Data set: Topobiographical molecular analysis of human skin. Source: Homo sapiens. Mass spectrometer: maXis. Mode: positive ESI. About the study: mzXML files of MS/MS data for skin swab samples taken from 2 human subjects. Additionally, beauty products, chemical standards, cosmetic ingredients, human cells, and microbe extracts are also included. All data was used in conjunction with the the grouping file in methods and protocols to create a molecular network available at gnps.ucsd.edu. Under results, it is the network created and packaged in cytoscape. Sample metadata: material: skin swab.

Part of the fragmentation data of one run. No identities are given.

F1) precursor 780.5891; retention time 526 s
strong (>30%): 780.5889
medium (5-30%): 365.1316 117.0912 337.1036 338.1060 777.6180 283.2589 778.6808 173.1508 772.5790 778.5546 115.0716 778.6422 778.5086 284.2631 327.2636 776.5104 743.5760 244.1875 777.5569 761.5508 347.1960 159.1364 291.2126 298.7446 334.2384 485.3592 194.1453 255.2313 274.1198 281.2526 334.1730 521.3093

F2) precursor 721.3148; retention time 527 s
strong (>30%): 721.3166
medium (5-30%): 105.0317 283.2610 719.5016 718.4780 123.0420 718.3786
weak (<5%): 177.0897 284.2686 297.1638 718.5433 377.1921 717.4886 116.0854 256.1361 149.1192 474.1980 554.8989 189.1083 277.1930 353.2795 241.2203 255.2237 267.1545 290.2155 311.2753 478.2504 681.4824 165.0869 178.0969 283.1564 295.2122 397.3269 422.3429 719.5853

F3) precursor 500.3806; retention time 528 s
strong (>30%): 175.0143 315.1699
medium (5-30%): 177.0889 197.1156 455.3359 316.1736 119.0838 198.1186 193.0239 179.1023 463.2914
weak (<5%): 245.2170 461.3585 500.3793 176.0179 299.2564 199.1698 155.1039 481.3381 199.1211 281.2490 105.0333 99.1134 171.0621 201.0334 461.3259 201.1123 214.1427 95.0864 125.1320 176.7910 178.0920 209.1505 221.0816 228.1943 246.1394

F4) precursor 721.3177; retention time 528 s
strong (>30%): 721.3177
medium (5-30%): 177.0887 105.0316 719.5097 283.2593 719.4846 377.1930 101.0586 477.2395 378.1982
weak (<5%): 718.4974 267.1523 178.0922 123.0443 717.5020 599.2917 533.3808 381.1011 173.1471 612.4340 705.5082 125.0987 336.7585 379.2071 115.0723 155.1069 174.1180 187.1340 261.1079 379.2713 427.2830 201.1602 250.1702 279.2325 315.1246 415.1703

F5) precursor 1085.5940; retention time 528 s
strong (>30%): 1085.6016
medium (5-30%): 177.0917 709.4138 763.4486 799.3858 1081.6285 545.2296 599.2750 1082.6530 745.3382 111.0428 341.2677
weak (<5%): 964.5535 963.5707 710.4190 563.3508 546.2277 123.0480 746.3489 623.2913 764.4529 178.0993 509.3143 345.1245 1083.6378 600.2800 945.4371 269.7006 378.2073 639.4319 1083.6924 129.0565 543.3820 189.1384 546.3475 800.4084

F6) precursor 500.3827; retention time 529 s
strong (>30%): 175.0144 315.1689
medium (5-30%): 455.3291 176.0185 316.1774 456.3283 463.2849 177.0200 193.0246
weak (<5%): 197.1108 133.0990 123.1141 147.0168 177.0901 183.1035 209.1533 365.1449 378.2303 481.4464 179.1009 329.1979 377.2009 487.3586 95.0818 99.0461 105.0344 109.0950 149.0997 461.3278 101.0586 135.1122 139.1130 157.0045 177.1295 223.1468 447.2670

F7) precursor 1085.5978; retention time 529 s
strong (>30%): 1085.5964
medium (5-30%): 177.0889 1081.6423 563.3585 1082.6490 545.2402 709.4171 745.3384 764.4643 123.0420 341.2690 546.2729 105.0313 383.1938
weak (<5%): 547.2538 377.1862 746.3305 633.4359 909.5190 119.0907 423.1983 710.4161 599.2746 1081.0074 947.4722 370.1553 320.0636 510.3194 963.5542 509.3042 564.3664 600.2746 765.4584 964.5736 255.0998 945.4402

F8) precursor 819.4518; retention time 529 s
strong (>30%): 365.1349 366.1369 817.3952
medium (5-30%): 367.1390 177.0886
weak (<5%): 817.5464 817.6307 816.5201 495.2661 135.0442 607.4597 213.1662 105.0302 243.1012 365.0272 785.5522 817.0997 129.0542 239.1220 357.3268 369.1621 111.0453 171.1062 374.4390 397.1960 427.3505 465.9776 642.3084 106.0371 123.0766 163.1087 219.1377 497.2708 758.5543 100.0458 239.1743

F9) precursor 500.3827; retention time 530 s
strong (>30%): 175.0146
medium (5-30%): 315.1701 455.3236 177.0882 456.3297 316.1744 193.0232 176.0179
weak (<5%): 141.1626 153.0560 179.1075 500.3872 151.1117 377.1923 183.1035 177.0211 457.3425 95.0469 196.1070 105.0316 208.0277 281.1392 101.0106 196.1582 263.2356 445.3783 199.0677 237.2135 334.1802 156.8923 301.1465 483.3508 179.1408 261.0949 347.1960 454.8561

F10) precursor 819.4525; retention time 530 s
strong (>30%): 365.1341
medium (5-30%): 366.1379 817.3986
weak (<5%): 367.1347 477.3024 123.0405 817.5480 495.2537 816.6003 316.1735 695.3562 177.0881 344.1564 641.3334 300.7410 111.0827 137.0920 244.1054 664.4777 106.0330 174.1625 199.0032 105.0340 119.0842 133.0990 253.1696 269.2468 475.3763 102.0604 197.0001 369.1602 496.2472 718.5693 111.0402 267.1500 312.3741

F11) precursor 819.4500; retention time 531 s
strong (>30%): 365.1345 366.1378
medium (5-30%): 817.3990 367.1411
weak (<5%): 255.2339 477.3101 817.5806 177.0865 175.1321 745.3650 315.1739 163.0715 344.1549 368.1500 815.6270 243.0973 455.3267 201.1105 505.3725 817.5633 135.1159 365.2085 509.3807 771.5654 313.2673 353.2010 456.3288 815.5270 111.0453 155.1242 363.9303 563.3562 801.6080 164.0725 187.1476 202.1172

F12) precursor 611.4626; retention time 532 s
strong (>30%): 423.3604 424.3643
medium (5-30%): 608.4191 177.0894 609.4330 277.2131 295.2232 273.1666 105.0342 243.1759 377.1913 401.2138 272.2006 115.1098
weak (<5%): 173.1498 185.1311 135.1152 214.1570 608.9435 149.0941 293.1802 231.1901 137.1299 425.3644 155.1087 201.1189 426.3686 173.1163 233.1770 593.4410 285.2199 473.2698 205.1896 193.1193 578.4792 121.0984

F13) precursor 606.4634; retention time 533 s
strong (>30%): 606.4662 495.2918
medium (5-30%): 423.3616 598.9521 597.9495 603.4601 598.4521 604.4619 327.2521 328.2535 117.0895 231.1946 281.1737 586.4354 111.0445 591.5289 129.0528 497.3134 496.2946 600.9293 173.1518 333.1598 600.4297
weak (<5%): 215.1301 595.3925 149.0934 295.1815 365.1184 155.1019 214.1572 233.1760 263.1604 599.4905 229.1925 371.2413 591.4274

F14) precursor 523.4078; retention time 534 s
strong (>30%): 521.2109 383.2537 243.0970 523.4061 145.1207
medium (5-30%): 479.3182 384.2549 159.1161 187.0353 521.4274 253.1788 455.3439 105.0730 108.0922 109.0625 111.0788 133.0892 235.1696 123.0457 193.1266 362.8046 125.0008 186.1019 429.2596 147.1253 328.2318 388.2054 169.0165 177.0893 520.5560 98.9828 149.0949 233.1827 497.3329 508.4029 155.1762

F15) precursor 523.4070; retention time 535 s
strong (>30%): 521.2151 383.2546 523.4086 243.0969 145.1200
medium (5-30%): 98.9837 384.2533 385.2607 369.2404 244.0926 203.1388 479.3135 235.1693 509.3985 521.3847 409.4777 146.1225 193.0878 255.2331 476.4865 481.3988 105.0300 162.9893 233.1705 283.2734 381.3105 383.3569 115.1128 124.9966 311.1769 393.2238 449.3942 131.1041 133.0829 175.0137 327.0154

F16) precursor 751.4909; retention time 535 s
strong (>30%): 751.4956 337.1052
medium (5-30%): 749.5392 338.0986 747.6466 201.1094 401.2080 749.6561 175.0163 731.5944 138.0667 312.3108 185.0997 276.2139 129.0520 205.1185 345.2249 296.1625 327.2420 143.0851 169.1199 111.0411 155.1316 289.1857 747.5116 748.4974 109.0638 149.1004 183.0981 309.2824 321.2134 325.2059 353.8476 407.3482 469.3483 131.0813

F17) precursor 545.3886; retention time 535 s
strong (>30%): 545.3921
medium (5-30%): 185.1144 543.3926 265.0824 209.1044 268.2624 280.2687 171.0984 196.1385 171.1348 195.1463
weak (<5%): 95.0856 257.1520 296.2754 313.2426 543.2704 261.1913 133.0999 167.1015 175.0124 525.4528 527.4828 528.4741 542.7979 543.3517 209.0239 263.2324 266.2408 473.3323 482.3817 530.4861 542.4830 266.0923 511.4308 477.3085

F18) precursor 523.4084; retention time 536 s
strong (>30%): 523.4111 383.2537 243.0978 521.2125
medium (5-30%): 384.2575 145.1192 507.4024 175.0137 479.3361 521.4131 105.0690 146.1222 385.2552 520.3979 327.1891 457.3317 225.0725 142.1663 283.2534 95.0760 181.1582 227.1244
weak (<5%): 101.0966 197.1564 285.2915 124.9999 187.0312 253.2139 383.3204 404.4404 469.4347 516.8748 131.0905 297.2414 144.0882 244.0998

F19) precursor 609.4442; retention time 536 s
strong (>30%): 609.4437 606.9672 606.4673 607.4689
medium (5-30%): 597.9503 600.4323 598.4617 600.9297 607.4211 173.1527 115.1103 606.4026 607.9370 177.0916 599.4572 327.7633 231.1880 289.2340 595.2975 598.9554 233.1736 377.1958 605.9523 273.1667 291.2141 174.1574 269.7185 298.7371 175.1286 310.2308 117.0881
weak (<5%): 232.2001

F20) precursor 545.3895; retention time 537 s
strong (>30%): 545.3919
medium (5-30%): 265.0790 185.1122 264.2721 508.4100 405.2307
weak (<5%): 507.4026 543.3956 195.1322 220.1189 249.1083 479.2899 123.0788 428.3703 109.0992 155.0152 323.3013 477.3072 504.4388 509.4077 523.6406 193.1514 491.4153 543.4930 176.0225 178.0966 231.1772 308.2693 513.4586 528.4422 250.2613 315.1703 337.1087 532.4075 542.3812 186.1147

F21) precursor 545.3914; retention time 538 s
strong (>30%): 545.3917
medium (5-30%): 185.1124 265.0804
weak (<5%): 507.3994 127.0744 543.3925 267.2747 405.2312 157.1015 385.3550 258.1542 357.3382 542.4693 228.1402 251.1680 413.3573 506.4817 514.4098 524.5966 529.4255 542.3165 270.9067 292.1900 151.1460 161.0988 163.1062 177.0872 197.1146 223.1439 477.3222 367.3283 186.1195 508.4068 524.5150

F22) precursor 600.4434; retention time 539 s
strong (>30%): 411.2710 327.2525 225.0746 299.1464 281.1381 413.3790
medium (5-30%): 264.1218 161.0574 255.1911 395.3648 523.3930 207.0587 396.3645 129.0540 412.2705 173.1538 107.0859 231.1943 133.0645 177.0928 179.0717 241.1956 201.1555 201.1095 317.1671 345.2650 111.0428 355.2029 162.0643 313.2335 338.1965 289.2374 295.2246 467.3398 555.4610 130.0976

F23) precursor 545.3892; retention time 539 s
strong (>30%): 545.3932
medium (5-30%): 543.4055 265.0787 185.1156
weak (<5%): 271.2046 398.3699 145.1258 261.1443 274.1824 280.2633 197.0420 387.2542 133.0853 235.2030 284.2046 195.1349 479.3685 507.3681 510.4314 172.1012 323.1442 337.1052 426.3360 542.3907 509.3933 530.5054

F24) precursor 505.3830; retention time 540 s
strong (>30%): 505.3848
medium (5-30%): 273.1693 223.1261 177.0925 401.2132 473.2807 303.1871 497.7721 137.0618 175.0138 377.2027 503.2832 337.1015 141.1063 162.0921 213.1633 264.1429 283.2769 354.3192 107.0839 141.1654 227.1054 285.2412 365.1223 366.1525 462.1702 490.3171 503.3701

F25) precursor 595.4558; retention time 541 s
strong (>30%): 595.4528
medium (5-30%): 295.1889 338.1982 177.0907 141.1117 151.1159 593.5079 133.1005 593.9136 107.0846 593.4350 213.1112 264.1213 313.1989 279.2275 262.2479 314.2025 293.1871 183.0990 255.1542 305.2083 298.2671 314.1653 576.5264 580.5282 108.0819 110.0628 211.1478 410.3674 575.3583 101.0592 153.0880 174.1404 212.0848 222.1915 241.1709

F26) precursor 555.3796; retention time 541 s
strong (>30%): 177.0899 105.0318
medium (5-30%): 178.0932 553.4506 327.2061 356.3129 151.1093 123.0411 243.1726 263.2437 384.9648 107.0409 165.0907 295.2805 503.4168 509.4151 518.5005 553.5695 111.0788 137.0990 212.1340 240.2208 523.3950 536.5582 195.2099 209.1160 223.1438 239.1681 267.1533 280.1885 283.2935 367.3251 497.3861 553.5187 179.1018 279.1899

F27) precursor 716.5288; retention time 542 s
strong (>30%): 177.0893 377.1936 105.0318
medium (5-30%): 713.3717 125.0920 577.2994 111.0426 716.5322 378.1989 713.5343 714.5121 283.2625 123.0427 309.2756 511.3885 523.2482 681.4903 443.2670 505.2386 441.2297 483.3615 561.4017 714.5521 379.1951 129.0505 506.2670 165.1285 178.0932 241.1894 345.1353 98.0986 378.2885 699.3217 714.3842 315.2128 402.2224

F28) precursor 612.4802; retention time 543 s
strong (>30%): 327.2511 599.4485 473.3101 255.1935 177.0901 311.1862 111.0416 577.4442 129.0545 201.1113
medium (5-30%): 377.1962 455.3015 578.3005 105.0312 273.1685 178.0939 101.0588 345.2602 297.2394 577.3063 402.2247 411.3631 273.1999 293.1749 309.2776 578.4497 474.2716 595.4628 409.3814 328.2535 579.4612 135.1141 267.1979 595.3118 596.3237 609.4922

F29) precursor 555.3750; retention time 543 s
strong (>30%): 177.0895
medium (5-30%): 105.0311 209.1178 225.1128 178.0966 119.0885 553.4651 111.0788 112.0848 129.0859 397.3031 298.2491 106.0413 179.1010 221.1584 227.0215 323.2907 369.3551 372.3223 503.4214 509.4077 141.0874 169.1200 439.3749 521.4191 123.0502 168.1389 169.0900 197.1118 227.1399 297.1831 433.3681 523.4601 538.4020
weak (<5%): 107.0859 141.1180

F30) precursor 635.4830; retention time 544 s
strong (>30%): 635.4877 283.2626
medium (5-30%): 633.4279 633.4720 626.9669 629.4551 632.5715 633.5889 205.1614 617.4635 629.9534 115.1096 627.9758 284.2633 211.0927 285.2665 632.5250 632.4567 619.4600 205.1273 233.1836 263.1195 627.0342 627.4681 630.9634 131.0813 309.2650 409.4053 203.1049
